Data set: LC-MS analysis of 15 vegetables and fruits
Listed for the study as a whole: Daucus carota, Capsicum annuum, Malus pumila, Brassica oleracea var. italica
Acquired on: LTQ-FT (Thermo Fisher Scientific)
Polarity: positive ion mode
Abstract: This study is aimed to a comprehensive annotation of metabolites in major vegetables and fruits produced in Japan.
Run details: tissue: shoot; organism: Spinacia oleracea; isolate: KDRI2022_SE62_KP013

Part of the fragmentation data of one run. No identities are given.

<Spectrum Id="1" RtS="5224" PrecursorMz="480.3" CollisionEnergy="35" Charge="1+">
<peaks>
  <ion mz="339.2" intensity="81"/>
  <ion mz="419.1" intensity="12"/>
  <ion mz="462.1" intensity="100"/>
</peaks>
</Spectrum>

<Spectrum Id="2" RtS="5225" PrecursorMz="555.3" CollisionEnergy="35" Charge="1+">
<peaks>
  <ion mz="307.1" intensity="19"/>
  <ion mz="387.0" intensity="21"/>
  <ion mz="401.3" intensity="19"/>
  <ion mz="450.7" intensity="20"/>
  <ion mz="454.5" intensity="14"/>
  <ion mz="501.4" intensity="16"/>
  <ion mz="509.2" intensity="25"/>
  <ion mz="510.3" intensity="15"/>
  <ion mz="513.9" intensity="17"/>
  <ion mz="519.2" intensity="24"/>
  <ion mz="526.4" intensity="23"/>
  <ion mz="536.4" intensity="44"/>
  <ion mz="537.4" intensity="100"/>
  <ion mz="538.7" intensity="55"/>
</peaks>
</Spectrum>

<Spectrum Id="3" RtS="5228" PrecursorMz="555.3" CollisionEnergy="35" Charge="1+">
<peaks>
  <ion mz="275.1" intensity="26"/>
  <ion mz="351.0" intensity="34"/>
  <ion mz="426.3" intensity="26"/>
  <ion mz="427.1" intensity="20"/>
  <ion mz="463.6" intensity="32"/>
  <ion mz="473.3" intensity="22"/>
  <ion mz="480.5" intensity="23"/>
  <ion mz="491.2" intensity="19"/>
  <ion mz="497.1" intensity="26"/>
  <ion mz="513.9" intensity="21"/>
  <ion mz="518.9" intensity="52"/>
  <ion mz="523.4" intensity="22"/>
  <ion mz="536.3" intensity="94"/>
  <ion mz="537.4" intensity="100"/>
</peaks>
</Spectrum>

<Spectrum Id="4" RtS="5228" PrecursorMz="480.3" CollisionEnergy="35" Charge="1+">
<peaks>
  <ion mz="339.3" intensity="78"/>
  <ion mz="419.1" intensity="5"/>
  <ion mz="462.1" intensity="100"/>
</peaks>
</Spectrum>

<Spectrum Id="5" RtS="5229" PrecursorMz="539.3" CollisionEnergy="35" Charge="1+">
<peaks>
  <ion mz="179.0" intensity="14"/>
  <ion mz="185.1" intensity="34"/>
  <ion mz="259.1" intensity="44"/>
  <ion mz="337.3" intensity="12"/>
  <ion mz="377.4" intensity="100"/>
  <ion mz="378.7" intensity="17"/>
  <ion mz="435.4" intensity="11"/>
  <ion mz="439.1" intensity="11"/>
  <ion mz="443.6" intensity="10"/>
  <ion mz="447.5" intensity="16"/>
  <ion mz="481.1" intensity="10"/>
  <ion mz="521.4" intensity="74"/>
  <ion mz="522.5" intensity="18"/>
  <ion mz="523.5" intensity="15"/>
</peaks>
</Spectrum>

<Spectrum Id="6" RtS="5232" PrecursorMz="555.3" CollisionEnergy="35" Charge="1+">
<peaks>
  <ion mz="204.1" intensity="19"/>
  <ion mz="299.5" intensity="28"/>
  <ion mz="379.2" intensity="32"/>
  <ion mz="426.7" intensity="18"/>
  <ion mz="483.1" intensity="19"/>
  <ion mz="495.3" intensity="41"/>
  <ion mz="514.4" intensity="19"/>
  <ion mz="518.4" intensity="25"/>
  <ion mz="519.2" intensity="25"/>
  <ion mz="521.4" intensity="22"/>
  <ion mz="522.8" intensity="30"/>
  <ion mz="523.4" intensity="24"/>
  <ion mz="536.4" intensity="41"/>
  <ion mz="537.1" intensity="100"/>
</peaks>
</Spectrum>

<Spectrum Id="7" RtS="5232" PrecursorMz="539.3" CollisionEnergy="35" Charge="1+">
<peaks>
  <ion mz="185.1" intensity="31"/>
  <ion mz="259.1" intensity="34"/>
  <ion mz="283.2" intensity="15"/>
  <ion mz="327.3" intensity="11"/>
  <ion mz="363.0" intensity="12"/>
  <ion mz="377.3" intensity="100"/>
  <ion mz="438.0" intensity="19"/>
  <ion mz="447.6" intensity="33"/>
  <ion mz="465.5" intensity="11"/>
  <ion mz="483.5" intensity="11"/>
  <ion mz="498.4" intensity="11"/>
  <ion mz="507.2" intensity="14"/>
  <ion mz="521.2" intensity="30"/>
  <ion mz="522.3" intensity="11"/>
</peaks>
</Spectrum>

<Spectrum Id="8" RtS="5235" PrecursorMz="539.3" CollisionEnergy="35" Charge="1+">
<peaks>
  <ion mz="185.0" intensity="62"/>
  <ion mz="259.0" intensity="15"/>
  <ion mz="281.0" intensity="14"/>
  <ion mz="310.1" intensity="12"/>
  <ion mz="377.3" intensity="100"/>
  <ion mz="437.1" intensity="12"/>
  <ion mz="441.3" intensity="18"/>
  <ion mz="447.4" intensity="18"/>
  <ion mz="451.3" intensity="14"/>
  <ion mz="477.7" intensity="14"/>
  <ion mz="491.3" intensity="13"/>
  <ion mz="493.4" intensity="13"/>
  <ion mz="509.9" intensity="27"/>
  <ion mz="521.3" intensity="85"/>
</peaks>
</Spectrum>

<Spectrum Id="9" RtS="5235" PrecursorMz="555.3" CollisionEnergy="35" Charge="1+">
<peaks>
  <ion mz="307.2" intensity="14"/>
  <ion mz="383.2" intensity="10"/>
  <ion mz="424.1" intensity="10"/>
  <ion mz="430.5" intensity="14"/>
  <ion mz="451.6" intensity="29"/>
  <ion mz="453.5" intensity="13"/>
  <ion mz="493.1" intensity="16"/>
  <ion mz="497.3" intensity="35"/>
  <ion mz="507.1" intensity="25"/>
  <ion mz="514.8" intensity="10"/>
  <ion mz="520.7" intensity="15"/>
  <ion mz="537.4" intensity="31"/>
  <ion mz="538.1" intensity="100"/>
  <ion mz="539.2" intensity="19"/>
</peaks>
</Spectrum>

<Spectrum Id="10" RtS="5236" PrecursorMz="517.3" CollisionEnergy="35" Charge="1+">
<peaks>
  <ion mz="225.0" intensity="14"/>
  <ion mz="255.3" intensity="17"/>
  <ion mz="259.1" intensity="12"/>
  <ion mz="337.1" intensity="12"/>
  <ion mz="355.2" intensity="23"/>
  <ion mz="373.2" intensity="21"/>
  <ion mz="407.5" intensity="12"/>
  <ion mz="425.5" intensity="26"/>
  <ion mz="445.5" intensity="16"/>
  <ion mz="458.9" intensity="18"/>
  <ion mz="471.0" intensity="22"/>
  <ion mz="499.3" intensity="100"/>
  <ion mz="500.2" intensity="17"/>
  <ion mz="507.9" intensity="14"/>
</peaks>
</Spectrum>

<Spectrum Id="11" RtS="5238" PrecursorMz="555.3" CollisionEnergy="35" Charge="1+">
<peaks>
  <ion mz="196.4" intensity="20"/>
  <ion mz="198.9" intensity="26"/>
  <ion mz="275.0" intensity="32"/>
  <ion mz="283.2" intensity="20"/>
  <ion mz="311.3" intensity="24"/>
  <ion mz="383.4" intensity="51"/>
  <ion mz="428.2" intensity="25"/>
  <ion mz="494.8" intensity="56"/>
  <ion mz="499.5" intensity="28"/>
  <ion mz="507.3" intensity="34"/>
  <ion mz="528.3" intensity="25"/>
  <ion mz="537.3" intensity="86"/>
  <ion mz="538.3" intensity="100"/>
  <ion mz="539.2" intensity="60"/>
</peaks>
</Spectrum>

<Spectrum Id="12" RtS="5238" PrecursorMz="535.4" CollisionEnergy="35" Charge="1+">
<peaks>
  <ion mz="278.3" intensity="9"/>
  <ion mz="359.2" intensity="100"/>
  <ion mz="360.2" intensity="8"/>
  <ion mz="408.2" intensity="8"/>
  <ion mz="425.9" intensity="10"/>
  <ion mz="426.6" intensity="4"/>
  <ion mz="479.0" intensity="5"/>
  <ion mz="500.0" intensity="14"/>
  <ion mz="517.3" intensity="17"/>
</peaks>
</Spectrum>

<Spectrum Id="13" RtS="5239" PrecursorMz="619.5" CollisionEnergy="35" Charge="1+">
<peaks>
  <ion mz="215.1" intensity="35"/>
  <ion mz="233.0" intensity="53"/>
  <ion mz="313.1" intensity="20"/>
  <ion mz="351.4" intensity="14"/>
  <ion mz="367.2" intensity="54"/>
  <ion mz="369.3" intensity="49"/>
  <ion mz="493.8" intensity="25"/>
  <ion mz="499.5" intensity="16"/>
  <ion mz="518.9" intensity="17"/>
  <ion mz="545.4" intensity="100"/>
  <ion mz="556.1" intensity="19"/>
  <ion mz="583.6" intensity="20"/>
  <ion mz="601.3" intensity="92"/>
  <ion mz="603.3" intensity="14"/>
</peaks>
</Spectrum>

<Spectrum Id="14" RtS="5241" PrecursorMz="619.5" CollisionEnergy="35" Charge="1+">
<peaks>
  <ion mz="215.3" intensity="34"/>
  <ion mz="233.2" intensity="45"/>
  <ion mz="289.2" intensity="27"/>
  <ion mz="293.2" intensity="20"/>
  <ion mz="311.0" intensity="14"/>
  <ion mz="351.3" intensity="40"/>
  <ion mz="367.2" intensity="28"/>
  <ion mz="369.3" intensity="54"/>
  <ion mz="433.5" intensity="12"/>
  <ion mz="545.4" intensity="100"/>
  <ion mz="563.4" intensity="19"/>
  <ion mz="583.4" intensity="21"/>
  <ion mz="587.0" intensity="11"/>
  <ion mz="601.4" intensity="60"/>
</peaks>
</Spectrum>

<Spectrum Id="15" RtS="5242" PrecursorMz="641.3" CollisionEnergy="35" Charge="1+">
<peaks>
  <ion mz="591.1" intensity="14"/>
  <ion mz="597.3" intensity="19"/>
  <ion mz="609.3" intensity="8"/>
  <ion mz="623.2" intensity="100"/>
  <ion mz="624.2" intensity="9"/>
</peaks>
</Spectrum>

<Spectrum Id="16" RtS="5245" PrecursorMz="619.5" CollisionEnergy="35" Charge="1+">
<peaks>
  <ion mz="215.2" intensity="37"/>
  <ion mz="233.1" intensity="28"/>
  <ion mz="289.2" intensity="24"/>
  <ion mz="293.2" intensity="11"/>
  <ion mz="311.2" intensity="7"/>
  <ion mz="327.2" intensity="5"/>
  <ion mz="351.3" intensity="14"/>
  <ion mz="367.2" intensity="23"/>
  <ion mz="369.3" intensity="54"/>
  <ion mz="545.5" intensity="100"/>
  <ion mz="561.1" intensity="8"/>
  <ion mz="563.4" intensity="11"/>
  <ion mz="583.3" intensity="11"/>
  <ion mz="601.3" intensity="41"/>
</peaks>
</Spectrum>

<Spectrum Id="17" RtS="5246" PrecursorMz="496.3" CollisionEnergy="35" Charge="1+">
<peaks>
  <ion mz="184.0" intensity="100"/>
  <ion mz="478.4" intensity="54"/>
</peaks>
</Spectrum>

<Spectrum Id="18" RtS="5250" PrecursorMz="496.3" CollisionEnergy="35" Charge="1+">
<peaks>
  <ion mz="184.0" intensity="100"/>
  <ion mz="478.4" intensity="58"/>
</peaks>
</Spectrum>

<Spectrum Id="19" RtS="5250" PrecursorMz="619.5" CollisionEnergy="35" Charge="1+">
<peaks>
  <ion mz="215.0" intensity="32"/>
  <ion mz="216.1" intensity="17"/>
  <ion mz="233.2" intensity="32"/>
  <ion mz="369.3" intensity="21"/>
  <ion mz="370.3" intensity="22"/>
  <ion mz="545.3" intensity="40"/>
  <ion mz="546.4" intensity="81"/>
  <ion mz="553.2" intensity="22"/>
  <ion mz="561.3" intensity="100"/>
  <ion mz="562.4" intensity="41"/>
  <ion mz="587.9" intensity="13"/>
  <ion mz="589.2" intensity="16"/>
  <ion mz="602.4" intensity="25"/>
  <ion mz="603.4" intensity="28"/>
</peaks>
</Spectrum>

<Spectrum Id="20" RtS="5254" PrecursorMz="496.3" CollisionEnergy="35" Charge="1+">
<peaks>
  <ion mz="184.0" intensity="100"/>
  <ion mz="478.3" intensity="58"/>
</peaks>
</Spectrum>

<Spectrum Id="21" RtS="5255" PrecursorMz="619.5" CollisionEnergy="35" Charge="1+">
<peaks>
  <ion mz="215.1" intensity="13"/>
  <ion mz="233.1" intensity="16"/>
  <ion mz="234.2" intensity="10"/>
  <ion mz="294.1" intensity="10"/>
  <ion mz="369.3" intensity="15"/>
  <ion mz="370.2" intensity="22"/>
  <ion mz="545.4" intensity="18"/>
  <ion mz="546.5" intensity="69"/>
  <ion mz="553.3" intensity="15"/>
  <ion mz="561.3" intensity="100"/>
  <ion mz="562.3" intensity="67"/>
  <ion mz="584.5" intensity="10"/>
  <ion mz="602.4" intensity="23"/>
  <ion mz="603.3" intensity="34"/>
</peaks>
</Spectrum>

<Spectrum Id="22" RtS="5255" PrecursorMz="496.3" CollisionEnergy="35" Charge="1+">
<peaks>
  <ion mz="184.0" intensity="100"/>
  <ion mz="185.1" intensity="23"/>
  <ion mz="479.3" intensity="79"/>
</peaks>
</Spectrum>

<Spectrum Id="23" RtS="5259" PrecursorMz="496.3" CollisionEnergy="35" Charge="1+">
<peaks>
  <ion mz="183.9" intensity="100"/>
  <ion mz="185.0" intensity="20"/>
  <ion mz="478.5" intensity="21"/>
  <ion mz="479.4" intensity="52"/>
</peaks>
</Spectrum>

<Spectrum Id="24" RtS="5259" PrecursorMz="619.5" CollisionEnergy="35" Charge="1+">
<peaks>
  <ion mz="215.2" intensity="27"/>
  <ion mz="216.1" intensity="15"/>
  <ion mz="233.2" intensity="21"/>
  <ion mz="293.7" intensity="16"/>
  <ion mz="367.3" intensity="19"/>
  <ion mz="369.2" intensity="34"/>
  <ion mz="370.3" intensity="22"/>
  <ion mz="545.3" intensity="24"/>
  <ion mz="546.6" intensity="82"/>
  <ion mz="561.4" intensity="100"/>
  <ion mz="562.3" intensity="39"/>
  <ion mz="584.6" intensity="20"/>
  <ion mz="602.3" intensity="26"/>
  <ion mz="603.3" intensity="43"/>
</peaks>
</Spectrum>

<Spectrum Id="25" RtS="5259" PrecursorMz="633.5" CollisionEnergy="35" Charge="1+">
<peaks>
  <ion mz="221.1" intensity="6"/>
  <ion mz="309.1" intensity="10"/>
  <ion mz="327.2" intensity="100"/>
  <ion mz="615.4" intensity="14"/>
</peaks>
</Spectrum>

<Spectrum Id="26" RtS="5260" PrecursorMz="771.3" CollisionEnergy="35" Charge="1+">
<peaks>
  <ion mz="609.3" intensity="100"/>
</peaks>
</Spectrum>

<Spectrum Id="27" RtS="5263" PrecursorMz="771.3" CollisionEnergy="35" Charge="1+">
<peaks>
  <ion mz="609.3" intensity="100"/>
</peaks>
</Spectrum>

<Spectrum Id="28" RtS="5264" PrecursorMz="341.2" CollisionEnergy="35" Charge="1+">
<peaks>
  <ion mz="120.9" intensity="4"/>
  <ion mz="247.3" intensity="7"/>
  <ion mz="323.2" intensity="100"/>
</peaks>
</Spectrum>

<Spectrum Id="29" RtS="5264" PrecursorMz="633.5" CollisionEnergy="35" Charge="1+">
<peaks>
  <ion mz="215.2" intensity="6"/>
  <ion mz="221.1" intensity="14"/>
  <ion mz="309.3" intensity="14"/>
  <ion mz="327.2" intensity="100"/>
  <ion mz="615.5" intensity="17"/>
</peaks>
</Spectrum>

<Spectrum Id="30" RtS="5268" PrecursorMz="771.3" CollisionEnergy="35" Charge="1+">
<peaks>
  <ion mz="609.3" intensity="100"/>
</peaks>
</Spectrum>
